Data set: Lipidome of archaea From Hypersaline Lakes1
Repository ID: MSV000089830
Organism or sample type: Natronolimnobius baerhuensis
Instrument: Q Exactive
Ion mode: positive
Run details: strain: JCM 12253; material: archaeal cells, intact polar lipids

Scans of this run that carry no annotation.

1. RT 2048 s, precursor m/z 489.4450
main peaks, over 10%:
81.0705 / 149.1326 / 489.4450
other peaks, up to 10%:
95.0861 / 109.1007 / 110.9067 / 110.9308 / 121.1015 / 132.0311 / 135.1167 / 147.1157 / 197.2145 / 229.1945 / 240.2689 / 271.2387 / 325.6747 / 325.9572 / 443.7474

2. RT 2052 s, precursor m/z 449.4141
main peaks, over 10%:
69.0708 / 81.0705 / 95.0857 / 109.1013 / 121.1010 / 123.1171 / 149.1325 / 163.1483 / 449.4144
other peaks, up to 10%:
70.9549 / 83.0861 / 107.0858 / 135.1171 / 137.1323 / 177.1637 / 229.1954 / 328.3734 / 381.3938

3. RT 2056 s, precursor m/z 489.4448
main peaks, over 10%:
81.0705 / 95.0861 / 149.1323 / 489.4453
other peaks, up to 10%:
69.0707 / 107.0858 / 109.1017 / 110.8471 / 123.1166 / 131.9526 / 133.1016 / 135.1172 / 163.1474 / 197.0721 / 203.1795 / 357.2080 / 443.4691 / 443.7175

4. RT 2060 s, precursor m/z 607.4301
main peaks, over 10%:
62.0608 / 200.0615 / 607.4281
other peaks, up to 10%:
67.0973 / 67.9584 / 95.0781 / 110.8480 / 110.8753 / 117.9831 / 151.0300 / 268.8976 / 325.8154 / 340.6942 / 402.1660 / 443.4990 / 538.8400

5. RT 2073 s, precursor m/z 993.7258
main peaks, over 10%:
270.9747 / 288.9852 / 993.7237
other peaks, up to 10%:
84.0285 / 132.0234 / 325.9318 / 326.0612 / 336.3275 / 344.1078 / 513.5213 / 610.1478 / 664.7993 / 712.7969 / 760.8269

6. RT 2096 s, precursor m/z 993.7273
main peaks, over 10%:
91.1754 / 288.9853 / 712.7932 / 993.7241
other peaks, up to 10%:
81.2907 / 89.6603 / 92.1548 / 126.3940 / 134.3290 / 261.5174 / 443.6249

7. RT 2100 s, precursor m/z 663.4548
main peaks, over 10%:
439.2025 / 495.2657 / 551.3290 / 607.3900 / 663.4526
other peaks, up to 10%:
55.0053 / 99.1000 / 131.0945 / 197.0619 / 308.9017 / 443.5410 / 501.2332

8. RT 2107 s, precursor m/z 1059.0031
main peaks, over 10%:
360.3246 / 406.3291 / 675.6617
other peaks, up to 10%:
96.0999 / 638.2507 / 638.9807 / 908.6685

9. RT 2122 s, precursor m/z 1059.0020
main peaks, over 10%:
360.3221 / 406.3291 / 675.6582

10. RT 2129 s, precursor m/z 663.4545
main peaks, over 10%:
439.2037 / 495.2656 / 551.3290 / 607.3904 / 663.4537
other peaks, up to 10%:
57.0707 / 111.0918 / 197.0694 / 197.1349 / 235.2469 / 239.9798 / 325.7999 / 408.4879 / 635.1443

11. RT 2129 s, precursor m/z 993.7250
main peaks, over 10%:
270.9721 / 993.7251
other peaks, up to 10%:
71.0863 / 77.0335 / 85.1016 / 110.9126 / 148.0803 / 159.9400 / 165.1807 / 170.0909 / 196.0330 / 229.0507 / 288.9841 / 443.8860 / 638.5566 / 683.5554 / 712.7836 / 806.1370

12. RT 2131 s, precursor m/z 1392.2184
main peaks, over 10%:
675.6605 / 676.6667 / 740.5380
other peaks, up to 10%:
191.2272 / 289.2364 / 410.7156 / 637.1802 / 638.1116 / 638.9100 / 687.3566 / 712.9016 / 734.1411 / 739.5455 / 788.5402 / 841.7730 / 997.1039 / 997.8876 / 1190.2185
